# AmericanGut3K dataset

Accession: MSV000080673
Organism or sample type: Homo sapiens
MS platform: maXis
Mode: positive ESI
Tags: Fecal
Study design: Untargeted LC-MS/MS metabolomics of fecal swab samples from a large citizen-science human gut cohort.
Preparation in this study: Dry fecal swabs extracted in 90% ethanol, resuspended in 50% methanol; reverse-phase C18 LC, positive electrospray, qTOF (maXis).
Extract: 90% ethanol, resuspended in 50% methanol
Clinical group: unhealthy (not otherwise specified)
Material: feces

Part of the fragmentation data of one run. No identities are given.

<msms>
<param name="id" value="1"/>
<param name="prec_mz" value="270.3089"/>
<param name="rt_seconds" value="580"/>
<MZ>85.0994 181.8805 227.2608 230.1256 266.7153</MZ>
<int>74.1 77.8 100.0 81.4 100.0</int>
</msms>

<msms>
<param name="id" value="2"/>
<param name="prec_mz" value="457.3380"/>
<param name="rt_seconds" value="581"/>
<MZ>89.0594 172.1181 223.1761 272.1495 289.1542 328.7907 455.3219 457.3433</MZ>
<int>4.2 4.2 4.0 5.2 4.5 2.9 4.6 100.0</int>
</msms>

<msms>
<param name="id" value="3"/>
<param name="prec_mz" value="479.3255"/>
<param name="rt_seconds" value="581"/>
<MZ>98.9272 98.9840 116.9942 221.1443 267.1729 268.1769 435.3597 436.3676 437.3584 479.3275</MZ>
<int>5.1 100.0 11.5 3.4 11.3 7.0 10.0 3.4 3.6 39.4</int>
</msms>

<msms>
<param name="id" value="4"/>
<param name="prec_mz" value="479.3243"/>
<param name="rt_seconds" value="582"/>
<MZ>98.9833 116.9935 267.1718 285.1942 311.1313 435.3656 479.3263</MZ>
<int>100.0 13.9 17.0 5.5 5.0 16.4 49.5</int>
</msms>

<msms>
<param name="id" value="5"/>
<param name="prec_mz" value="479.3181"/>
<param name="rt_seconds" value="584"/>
<MZ>98.9840 100.9857 124.9376 267.1718 268.1739 311.1374 360.2206 435.3591 436.3648 479.3223</MZ>
<int>100.0 5.5 7.5 12.8 5.7 4.6 3.2 10.4 3.7 76.1</int>
</msms>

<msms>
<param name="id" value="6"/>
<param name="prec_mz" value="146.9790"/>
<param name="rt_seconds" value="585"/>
<MZ>104.0425 121.9633 123.9647 124.9708 133.9589 146.9789</MZ>
<int>7.6 6.3 100.0 5.5 19.7 46.2</int>
</msms>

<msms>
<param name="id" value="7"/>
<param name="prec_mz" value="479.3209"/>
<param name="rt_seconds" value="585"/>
<MZ>98.9837 100.9876 116.9949 124.9354 267.1770 268.1754 420.2543 435.3639 436.3618 479.3220</MZ>
<int>100.0 3.1 6.9 6.7 18.3 5.0 5.1 14.0 3.8 56.2</int>
</msms>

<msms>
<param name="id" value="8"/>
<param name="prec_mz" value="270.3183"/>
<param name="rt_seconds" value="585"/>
<MZ>83.0842 85.0984 158.1558 181.0851 249.0221 251.1207 252.2307 254.1682 270.3166</MZ>
<int>3.7 5.0 4.7 8.8 3.5 5.1 2.3 3.2 100.0</int>
</msms>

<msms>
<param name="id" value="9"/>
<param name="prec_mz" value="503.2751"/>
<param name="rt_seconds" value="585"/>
<MZ>117.0934 204.1275 334.4008 399.2408 457.2661 458.2731 500.3861 501.2569 501.3744 503.2804</MZ>
<int>3.6 4.6 3.5 5.3 10.5 7.7 3.6 3.9 17.2 100.0</int>
</msms>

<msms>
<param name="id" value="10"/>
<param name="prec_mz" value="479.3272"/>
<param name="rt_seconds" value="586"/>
<MZ>98.9839 105.0515 116.9940 219.1719 267.1725 268.1714 435.3568 436.3654 477.1345 479.3213</MZ>
<int>75.7 5.4 9.7 4.3 18.4 4.8 15.9 6.3 4.5 100.0</int>
</msms>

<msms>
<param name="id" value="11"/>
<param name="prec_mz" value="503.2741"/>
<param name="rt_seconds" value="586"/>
<MZ>98.9863 107.0862 411.2893 447.2815 457.2766 471.7149 501.2684 501.3030 501.3428 501.3935</MZ>
<int>53.8 44.6 56.9 35.4 100.0 44.6 41.6 41.6 76.9 41.6</int>
</msms>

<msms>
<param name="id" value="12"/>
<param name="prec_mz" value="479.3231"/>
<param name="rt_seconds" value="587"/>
<MZ>98.9836 124.9368 267.1717 268.1702 311.1390 435.3653 436.3590 437.3687 477.2259 479.3244</MZ>
<int>100.0 6.9 21.3 4.2 9.0 18.1 7.6 4.9 4.3 91.5</int>
</msms>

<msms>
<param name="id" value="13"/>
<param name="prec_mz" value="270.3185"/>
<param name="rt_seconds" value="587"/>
<MZ>99.0837 113.1323 156.0120 226.2520 254.2477 270.3145</MZ>
<int>3.4 2.7 3.1 3.7 2.6 100.0</int>
</msms>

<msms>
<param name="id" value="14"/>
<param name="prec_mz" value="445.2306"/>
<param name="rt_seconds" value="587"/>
<MZ>84.0840 112.0825 183.1766 205.1192 225.1141 342.1997 399.2362 430.0694 442.4359 443.3305</MZ>
<int>15.2 8.7 12.3 11.2 12.3 13.0 40.6 8.0 9.1 100.0</int>
</msms>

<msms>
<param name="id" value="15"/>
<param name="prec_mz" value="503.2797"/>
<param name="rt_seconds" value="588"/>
<MZ>117.0913 250.1896 261.1305 336.0736 457.2701 458.2843 501.1487 501.2735 501.3358 503.2834</MZ>
<int>4.1 5.0 4.1 5.0 17.5 7.8 5.6 6.3 10.2 100.0</int>
</msms>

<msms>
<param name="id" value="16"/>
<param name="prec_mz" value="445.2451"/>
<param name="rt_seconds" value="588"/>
<MZ>106.0375 225.0445 310.0496 349.2833 358.6886 400.2321 442.4602 443.3031 443.3354 445.2404</MZ>
<int>3.9 3.5 4.2 4.1 6.0 11.2 4.1 21.2 42.8 100.0</int>
</msms>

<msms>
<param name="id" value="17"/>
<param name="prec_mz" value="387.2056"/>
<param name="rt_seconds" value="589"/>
<MZ>103.0359 147.0288 196.2158 215.0897 227.1723 252.9650 322.2883 329.2830 341.1903 385.2558</MZ>
<int>19.1 20.4 24.7 13.6 16.0 12.3 12.3 16.7 48.8 100.0</int>
</msms>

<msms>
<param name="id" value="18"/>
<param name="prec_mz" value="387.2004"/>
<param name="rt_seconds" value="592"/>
<MZ>184.1227 247.2496 283.1548 300.0582 341.1891 346.2096 368.2631 371.4099 385.2553 387.2020</MZ>
<int>6.0 6.0 4.9 5.1 9.4 6.2 5.8 4.7 28.8 100.0</int>
</msms>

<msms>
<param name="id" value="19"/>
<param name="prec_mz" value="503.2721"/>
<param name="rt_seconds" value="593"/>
<MZ>80.9475 133.0191 399.2316 457.2804 458.2778 477.4292 500.1805 501.0396 501.3353 501.3774</MZ>
<int>20.0 21.0 22.0 97.0 65.0 30.0 26.0 30.0 100.0 40.0</int>
</msms>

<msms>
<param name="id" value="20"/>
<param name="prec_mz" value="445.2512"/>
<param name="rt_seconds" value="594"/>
<MZ>107.9625 135.0783 183.0633 207.1657 215.1431 397.1439 399.2397 406.1360 443.2291 443.3330</MZ>
<int>10.8 16.8 16.2 10.8 12.0 14.4 49.1 12.6 15.6 100.0</int>
</msms>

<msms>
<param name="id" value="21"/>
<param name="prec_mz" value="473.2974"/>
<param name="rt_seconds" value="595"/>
<MZ>98.9831 116.9954 140.8983 178.1246 247.2489 303.8346 425.2889 435.3610 470.2616 471.3334</MZ>
<int>27.5 4.7 4.7 5.4 6.3 5.5 4.5 10.2 4.5 100.0</int>
</msms>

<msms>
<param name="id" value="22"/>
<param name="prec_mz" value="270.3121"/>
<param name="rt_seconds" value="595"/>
<MZ>85.0995 99.1137 124.0890 129.0764 159.1181 270.3138</MZ>
<int>3.8 4.7 2.9 3.1 3.5 100.0</int>
</msms>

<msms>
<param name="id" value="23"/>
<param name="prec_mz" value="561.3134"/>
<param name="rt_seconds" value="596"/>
<MZ>124.0844 190.8913 282.2795 310.3182 469.3201 490.2426 496.1492 546.5212 559.3798 559.5167</MZ>
<int>30.7 6.6 11.7 20.0 9.6 8.7 6.8 9.2 100.0 10.5</int>
</msms>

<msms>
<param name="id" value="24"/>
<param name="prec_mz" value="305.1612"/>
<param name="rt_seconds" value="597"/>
<MZ>80.9458 84.0182 113.0597 145.9967 215.1072 222.0887 303.1450 305.1574</MZ>
<int>4.4 4.9 7.9 6.7 6.7 5.9 20.3 100.0</int>
</msms>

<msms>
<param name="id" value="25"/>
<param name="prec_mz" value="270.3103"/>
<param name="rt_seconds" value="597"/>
<MZ>83.0870 85.0993 97.0944 125.1284 151.0755 189.1152 268.2224 268.2683</MZ>
<int>86.7 96.6 73.3 100.0 73.3 83.3 90.0 66.7</int>
</msms>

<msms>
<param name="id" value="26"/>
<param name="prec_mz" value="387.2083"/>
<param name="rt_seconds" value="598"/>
<MZ>89.0592 107.9639 109.0646 175.0897 237.0666 283.1298 334.1960 341.1943 342.2124 385.2551</MZ>
<int>28.0 31.0 25.0 31.0 36.0 26.0 26.0 69.0 25.0 100.0</int>
</msms>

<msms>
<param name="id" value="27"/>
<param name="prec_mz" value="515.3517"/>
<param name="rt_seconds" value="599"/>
<MZ>84.0428 149.0855 149.1353 283.2624 317.2620 349.1846 435.3580 479.3367 513.4952 515.3591</MZ>
<int>17.3 6.2 6.4 9.9 6.2 6.6 7.1 7.7 7.5 100.0</int>
</msms>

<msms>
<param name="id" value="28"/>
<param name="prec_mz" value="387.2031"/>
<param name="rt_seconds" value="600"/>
<MZ>184.8812 238.2189 250.9985 295.2077 318.9959 341.1973 368.2498 385.1996 385.2574 387.1999</MZ>
<int>2.7 3.3 2.8 4.0 4.4 9.5 2.5 3.8 18.6 100.0</int>
</msms>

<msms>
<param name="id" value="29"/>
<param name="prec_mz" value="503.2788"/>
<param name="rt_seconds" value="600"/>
<MZ>184.0672 190.9021 399.2309 400.2430 457.1335 458.2751 500.3727 501.2885 501.3382 503.2828</MZ>
<int>4.8 5.5 8.8 9.1 5.7 6.6 5.5 7.1 10.1 100.0</int>
</msms>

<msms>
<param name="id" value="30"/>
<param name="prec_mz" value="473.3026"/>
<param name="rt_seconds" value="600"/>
<MZ>98.9839 106.9699 191.9794 267.1714 435.3594 443.2399 470.8798 471.2303 471.3315 473.3063</MZ>
<int>51.9 6.6 4.9 14.2 4.1 4.7 7.0 5.1 100.0 21.7</int>
</msms>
